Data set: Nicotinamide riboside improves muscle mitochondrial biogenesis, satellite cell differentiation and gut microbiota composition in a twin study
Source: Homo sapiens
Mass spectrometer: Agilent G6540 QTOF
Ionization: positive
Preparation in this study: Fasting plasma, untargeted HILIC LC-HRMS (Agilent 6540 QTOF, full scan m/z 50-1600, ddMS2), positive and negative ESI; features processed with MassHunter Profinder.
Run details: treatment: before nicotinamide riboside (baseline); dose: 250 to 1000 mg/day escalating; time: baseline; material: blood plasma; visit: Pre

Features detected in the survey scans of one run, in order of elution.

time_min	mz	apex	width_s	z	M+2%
10.67	312.237	5.7e2	7	-	-
10.67	203.061	4.8e2	6	-	-
10.67	239.083	4.7e2	7	-	-
10.68	707.489	9.4e2	4	-	-
10.68	179.128	8.0e2	19	-	-
10.68	147.055	4.3e2	13	-	-
10.69	537.535	2.4e3	6	1	-
10.69	708.511	2.2e3	5	1	13
10.69	563.464	7.3e2	6	-	-
10.69	780.637	6.9e2	7	-	-
10.69	316.322	4.4e2	17	-	-
10.70	223.154	1.6e3	26	-	-
10.70	235.000	5.4e2	34	-	-
10.70	117.091	4.4e2	12	-	-
10.71	336.322	9.4e2	10	-	-
10.72	742.618	5.4e2	7	-	-
10.72	143.117	5.2e2	14	-	-
10.72	340.350	4.3e2	16	-	-
10.73	395.358	6.5e2	6	-	-
10.73	196.153	6.0e2	5	-	-
10.73	522.596	5.5e2	8	-	-
10.73	453.402	5.1e2	4	-	-
10.73	395.165	4.0e2	6	-	-
10.75	593.597	6.0e2	9	-	-
10.75	110.059	4.3e2	14	-	-
10.77	728.598	3.8e2	6	-	-
10.78	227.174	6.3e2	10	-	-
10.81	372.275	3.9e2	7	-	-
10.82	425.367	7.5e2	6	-	-
10.84	333.298	4.9e2	7	-	-
10.84	683.599	4.8e2	8	-	-
10.84	365.344	4.0e2	6	-	-
10.86	700.626	7.6e2	10	1	-
10.86	139.049	5.5e2	11	-	-
10.86	337.327	4.4e2	4	-	-
10.86	684.603	3.8e2	8	-	-
10.88	808.735	4.1e2	5	1	-
10.89	848.768	5.9e2	6	-	-
10.89	820.738	5.7e2	8	-	-
10.89	306.278	4.8e2	7	-	-
10.90	822.754	7.2e2	7	-	-
10.90	876.797	4.6e2	7	-	-
10.90	283.174	4.5e2	8	-	-
10.90	824.766	4.3e2	9	-	-
10.90	429.341	4.2e2	7	-	-
10.90	862.785	4.1e2	7	-	-
10.91	834.751	4.3e2	9	-	-
10.91	810.752	4.3e2	10	-	-
10.91	369.382	3.8e2	5	-	-
10.92	311.185	4.4e2	7	-	-
10.92	147.055	4.2e2	9	-	-
10.94	676.678	5.9e2	7	-	-
10.94	902.813	5.6e2	9	-	-
10.95	149.022	4.3e2	4	-	-
10.96	571.458	9.9e2	11	1	-
10.96	334.306	6.2e2	8	-	-
10.96	199.132	3.8e2	13	-	-
10.96	422.343	3.8e2	9	-	-
10.97	125.090	5.4e2	4	-	-
10.97	557.444	5.4e2	10	-	-
10.97	354.339	4.6e2	6	-	-
10.98	256.176	5.9e2	13	-	-
10.98	498.406	5.4e2	8	-	-
10.98	659.508	4.8e2	6	-	-
10.98	172.135	4.2e2	6	-	-
10.99	513.415	6.4e2	6	-	-
11.00	760.578	4.3e2	5	-	-
11.01	279.160	5.3e2	15	-	-
11.01	300.203	4.8e2	6	-	-
11.01	484.407	4.7e2	7	-	-
11.02	213.148	7.9e2	4	-	-
11.02	372.351	4.3e2	6	-	-
11.02	645.498	4.2e2	15	-	-
11.03	239.082	1.2e3	30	-	-
11.03	245.194	6.1e2	14	-	-
11.04	214.181	6.4e2	7	-	-
11.04	364.307	5.1e2	7	-	-
11.04	196.130	4.9e2	4	-	-
11.04	440.358	4.2e2	3	-	-
11.04	732.550	3.9e2	9	-	-
11.05	216.197	4.1e2	9	-	-
11.05	230.174	4.1e2	18	-	-
11.05	116.070	4.1e2	18	-	-
11.06	410.352	5.4e2	7	-	-
11.06	423.353	4.2e2	5	-	-
11.07	585.479	6.7e2	3	-	-
11.08	672.523	6.7e2	18	-	-
11.08	337.323	6.1e2	5	-	-
11.08	135.055	5.0e2	4	-	-
11.09	605.387	1.5e3	20	-	-
11.09	262.253	8.3e2	5	-	-
11.09	169.086	6.1e2	14	-	-
11.09	422.352	5.4e2	5	-	-
11.09	786.203	3.8e2	19	-	-
11.10	199.131	6.4e2	5	-	-
11.10	454.371	6.0e2	6	-	-
11.10	508.542	5.8e2	13	-	-
11.10	228.231	5.5e2	10	-	-
11.10	125.071	3.9e2	7	-	-
11.11	365.344	6.5e2	15	-	-
11.11	138.102	5.7e2	12	-	-
11.12	193.145	4.5e2	3	-	-
11.12	388.254	4.2e2	10	-	-
11.13	256.173	5.5e2	5	-	-
11.13	400.305	3.9e2	7	-	-
11.14	213.145	7.5e2	15	-	-
11.14	214.180	7.2e2	32	-	-
11.14	688.519	5.3e2	24	-	-
11.14	288.253	4.1e2	7	-	-
11.15	334.307	8.6e2	20	-	-
11.15	354.335	6.0e2	18	-	-
11.15	251.152	5.8e2	6	-	-
11.15	746.560	4.8e2	6	-	-
11.15	157.170	4.5e2	8	-	-
11.15	272.222	4.5e2	4	-	-
11.15	297.245	4.1e2	7	-	-
11.16	277.199	8.4e2	10	-	-
11.16	615.487	7.9e2	11	-	-
11.16	226.124	7.7e2	4	-	-
11.16	135.055	3.9e2	6	-	-
11.17	513.418	1.2e3	19	1	-
11.17	243.208	9.0e2	15	-	-
11.17	429.338	4.8e2	24	-	-
11.17	244.226	4.1e2	3	-	-
11.17	760.574	3.9e2	8	-	-
11.18	351.329	9.1e2	40	-	-
11.18	372.347	6.9e2	28	-	-
11.18	290.284	5.8e2	31	-	-
11.18	300.203	5.6e2	8	-	-
11.18	528.427	5.2e2	10	-	-
11.18	344.230	5.1e2	4	-	-
11.18	89.060	5.0e2	13	-	-
11.18	149.023	4.9e2	7	-	-
11.18	256.227	4.7e2	3	-	-
11.19	572.452	6.0e2	18	-	-
11.19	283.282	5.1e2	11	-	-
11.19	716.548	5.0e2	35	-	-
11.19	200.199	4.5e2	12	-	-
11.19	335.280	4.4e2	13	-	-
11.20	114.055	8.1e2	10	-	-
11.20	218.077	6.8e2	21	-	-
11.20	352.322	6.1e2	13	-	-
11.20	283.174	5.5e2	5	-	-
11.20	153.139	4.4e2	4	-	-
11.20	703.540	4.1e2	16	-	-
11.21	337.327	9.5e2	13	-	-
11.21	628.494	6.5e2	6	-	-
11.21	440.379	5.2e2	15	-	-
11.21	242.151	4.6e2	6	-	-
11.22	312.326	1.5e3	21	-	-
11.22	585.477	5.9e2	35	-	-
11.22	547.398	5.7e2	34	-	-
11.22	279.159	5.2e2	6	-	-
11.22	306.278	4.5e2	9	-	-
11.22	280.189	3.8e2	7	-	-
11.23	319.285	6.5e2	16	-	-
11.23	563.467	4.3e2	9	-	-
11.24	924.014	1.1e3	73	-	-
11.24	675.676	8.5e2	54	-	-
11.24	152.117	7.7e2	10	-	-
11.24	422.347	6.5e2	17	-	-
11.24	665.459	6.3e2	21	-	-
11.24	172.132	4.9e2	13	-	-
11.25	136.050	8.3e2	7	-	-
11.25	200.165	6.9e2	7	-	-
11.25	137.070	6.3e2	7	-	-
11.25	223.217	5.8e2	10	-	-
11.25	216.194	5.0e2	9	-	-
11.25	110.060	4.3e2	18	-	-
11.25	629.503	4.1e2	14	-	-
11.25	746.565	3.8e2	21	-	-
11.26	145.076	8.2e2	15	-	-
11.26	133.078	6.0e2	16	-	-
11.27	240.194	5.3e2	10	-	-
11.27	369.346	4.3e2	7	-	-
11.28	224.128	7.1e2	23	-	-
11.28	131.081	4.6e2	9	-	-
11.28	256.174	4.4e2	5	-	-
11.30	364.306	5.7e2	7	-	-
11.30	171.100	4.0e2	6	-	-
11.30	240.084	3.8e2	10	-	-
11.31	125.070	5.7e2	4	-	-
11.31	542.428	5.1e2	10	-	-
11.31	300.199	4.0e2	6	-	-
11.32	164.143	6.2e2	17	-	-
11.32	124.039	5.3e2	4	-	-
11.32	484.407	5.1e2	9	-	-
11.32	352.317	4.5e2	7	-	-
11.33	229.198	1.2e3	34	-	-
11.33	462.319	7.2e2	14	-	-
11.33	288.254	6.4e2	3	-	-
11.33	566.570	5.1e2	34	-	-
11.33	476.301	4.0e2	12	-	-
11.34	237.233	8.6e2	15	-	-
11.34	225.193	4.9e2	6	-	-
11.34	746.557	4.4e2	11	-	-
11.35	213.195	6.7e2	7	-	-
11.35	251.155	6.1e2	21	-	-
11.35	454.375	5.9e2	13	-	-
11.35	235.132	4.8e2	3	-	-
